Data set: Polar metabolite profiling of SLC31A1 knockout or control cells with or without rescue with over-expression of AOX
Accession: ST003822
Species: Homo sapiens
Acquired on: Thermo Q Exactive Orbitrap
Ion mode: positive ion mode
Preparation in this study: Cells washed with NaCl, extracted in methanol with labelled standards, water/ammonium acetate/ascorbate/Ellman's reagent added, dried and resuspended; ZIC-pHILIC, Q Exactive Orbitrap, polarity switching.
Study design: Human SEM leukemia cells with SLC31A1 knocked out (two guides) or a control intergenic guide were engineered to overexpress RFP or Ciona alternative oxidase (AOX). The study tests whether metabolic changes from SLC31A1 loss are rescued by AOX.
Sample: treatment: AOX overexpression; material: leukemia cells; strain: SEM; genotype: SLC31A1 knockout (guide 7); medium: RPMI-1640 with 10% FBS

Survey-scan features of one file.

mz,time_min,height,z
275.040,10.66,3.0e5,-
338.071,10.66,2.1e5,-
350.071,10.66,2.1e5,-
447.018,10.66,1.5e5,-
277.055,10.66,1.4e5,-
201.040,10.66,1.2e5,-
441.065,10.66,1.1e5,-
428.073,10.66,7.3e4,-
388.086,10.66,7.1e4,-
402.112,10.66,6.5e4,-
300.092,10.66,6.4e4,-
241.067,10.66,5.7e4,-
173.044,10.66,5.6e4,-
340.113,10.66,5.0e4,-
327.070,10.66,4.9e4,-
316.066,10.66,4.8e4,-
452.321,10.66,4.2e4,-
273.037,10.68,3.3e5,-
331.076,10.68,1.9e5,-
349.087,10.68,1.8e5,-
313.066,10.68,1.8e5,-
258.061,10.68,1.6e5,-
346.123,10.68,1.4e5,-
438.135,10.68,1.2e5,-
389.081,10.68,1.0e5,-
224.077,10.68,9.9e4,-
381.103,10.68,9.5e4,-
313.029,10.68,7.3e4,-
348.091,10.68,6.9e4,-
476.033,10.68,6.8e4,-
175.071,10.68,6.3e4,-
139.039,10.68,6.2e4,-
259.056,10.68,5.9e4,-
444.100,10.68,5.5e4,-
405.099,10.68,5.5e4,-
351.031,10.68,5.2e4,-
170.045,10.68,4.9e4,-
137.023,10.68,4.8e4,-
343.065,10.68,4.8e4,-
171.029,10.68,4.8e4,-
330.102,10.71,3.5e5,-
128.034,10.71,3.4e5,-
141.018,10.71,2.7e5,-
365.105,10.71,1.2e5,-
215.066,10.71,7.5e4,-
358.133,10.71,5.7e4,-
291.047,10.71,4.9e4,-
480.134,10.71,4.8e4,-
506.112,10.71,4.8e4,-
355.065,10.71,4.3e4,-
295.065,10.73,2.4e5,-
464.100,10.73,5.5e4,-
388.067,10.73,5.3e4,-
574.161,10.73,5.2e4,-
309.093,10.73,4.8e4,-
310.124,10.73,4.3e4,-
317.060,10.76,1.8e5,-
155.034,10.76,1.0e5,-
387.033,10.76,6.8e4,-
394.096,10.76,5.9e4,-
180.050,10.76,5.7e4,-
567.059,10.76,5.2e4,-
398.071,10.76,3.7e4,-
381.082,10.78,1.7e5,-
589.043,10.78,1.3e5,-
231.050,10.78,9.5e4,-
403.037,10.78,5.8e4,-
746.095,10.78,5.3e4,-
597.999,10.78,4.7e4,-
508.002,10.81,4.0e5,1
387.064,10.81,4.0e5,-
155.082,10.81,1.7e5,-
529.971,10.81,1.2e5,-
160.076,10.81,7.1e4,-
737.991,10.81,5.9e4,-
426.990,10.84,3.7e5,1
97.028,10.84,1.5e5,-
468.004,10.84,1.2e5,-
391.043,10.84,8.2e4,-
809.007,10.84,5.9e4,-
172.108,10.84,5.0e4,-
297.060,10.84,4.2e4,-
236.124,10.84,3.8e4,-
241.155,10.84,3.5e4,-
335.072,10.86,2.4e5,-
363.092,10.86,2.2e5,-
407.128,10.86,1.2e5,-
280.066,10.86,1.2e5,-
570.997,10.86,1.0e5,-
452.103,10.86,9.1e4,-
97.027,10.86,7.9e4,-
363.067,10.86,7.8e4,-
292.066,10.86,6.5e4,-
448.972,10.86,5.1e4,-
98.096,10.86,4.0e4,-
333.086,10.86,3.7e4,-
463.071,10.89,2.7e5,1
485.053,10.89,1.0e5,-
480.098,10.89,9.8e4,-
201.087,10.89,7.4e4,-
404.128,10.89,5.6e4,-
768.060,10.89,5.3e4,-
176.038,10.89,4.6e4,-
135.055,10.89,4.6e4,-
368.099,10.89,4.5e4,-
202.071,10.89,4.1e4,-
426.089,10.89,4.0e4,-
291.032,10.89,3.7e4,-
143.082,10.89,3.6e4,-
164.056,10.91,1.5e5,-
88.039,10.91,9.2e4,-
206.114,10.91,7.7e4,-
523.130,10.91,6.5e4,-
362.082,10.91,6.1e4,-
489.086,10.91,4.0e4,-
374.092,10.91,3.9e4,-
199.033,10.94,3.6e5,-
152.057,10.94,3.6e5,-
359.069,10.94,2.2e5,-
159.040,10.94,1.7e5,-
386.047,10.94,1.5e5,-
463.108,10.94,9.5e4,-
412.096,10.94,3.9e4,-
95.061,10.94,3.4e4,-
303.047,10.96,3.0e5,-
333.043,10.96,1.4e5,-
247.056,10.96,1.1e5,-
334.088,10.96,6.1e4,-
343.039,10.96,5.3e4,-
538.084,10.96,4.8e4,-
382.108,10.96,4.4e4,-
321.082,10.96,4.3e4,-
476.072,10.96,4.0e4,-
319.113,10.99,5.5e4,-
321.057,10.99,4.8e4,-
435.076,11.01,1.1e5,-
370.097,11.01,9.6e4,-
412.109,11.01,7.3e4,-
417.065,11.01,5.6e4,-
277.067,11.01,4.5e4,-
538.142,11.01,4.2e4,-
524.125,11.04,1.9e5,-
375.114,11.04,1.8e5,-
229.046,11.04,1.5e5,-
403.084,11.04,9.7e4,-
212.067,11.04,7.1e4,-
503.103,11.04,5.8e4,-
403.145,11.04,5.2e4,-
300.092,11.04,4.7e4,-
462.147,11.04,4.5e4,-
241.068,11.04,4.4e4,-
491.045,11.04,3.7e4,-
179.064,11.04,3.4e4,-
139.039,11.04,3.1e4,-
433.109,11.04,3.1e4,-
181.009,11.06,2.6e5,-
252.993,11.06,2.5e5,-
243.051,11.06,2.4e5,-
475.069,11.06,2.3e5,-
381.043,11.06,2.0e5,-
375.053,11.06,7.5e4,-
330.082,11.06,7.4e4,-
266.135,11.06,7.2e4,-
498.146,11.06,6.1e4,-
559.198,11.06,5.7e4,-
463.090,11.06,5.4e4,-
195.030,11.06,4.7e4,-
233.078,11.06,4.3e4,-
183.125,11.06,4.2e4,-
425.085,11.06,4.1e4,-
172.116,11.06,3.7e4,-
126.128,11.06,3.4e4,-
331.002,11.06,3.4e4,-
158.045,11.06,3.4e4,-
327.080,11.09,3.1e5,-
472.129,11.09,2.7e5,1
388.145,11.09,2.0e5,-
350.156,11.09,1.4e5,-
355.098,11.09,8.1e4,-
299.038,11.09,5.8e4,-
744.082,11.09,5.1e4,-
168.085,11.09,2.8e4,-
343.054,11.11,6.3e4,-
265.056,11.14,5.9e4,-
128.071,11.14,3.5e4,-
277.104,11.17,3.9e5,1
404.081,11.17,3.6e4,-
222.098,11.17,3.5e4,-
209.045,11.17,2.9e4,-
426.008,11.19,2.0e5,-
330.030,11.19,7.6e4,-
112.051,11.19,7.4e4,-
549.111,11.19,4.0e4,-
542.118,11.19,3.9e4,-
560.125,11.19,3.6e4,-
342.082,11.19,3.5e4,-
410.093,11.19,3.4e4,-
354.084,11.22,1.9e5,-
430.121,11.22,3.9e4,-
201.136,11.22,3.7e4,-
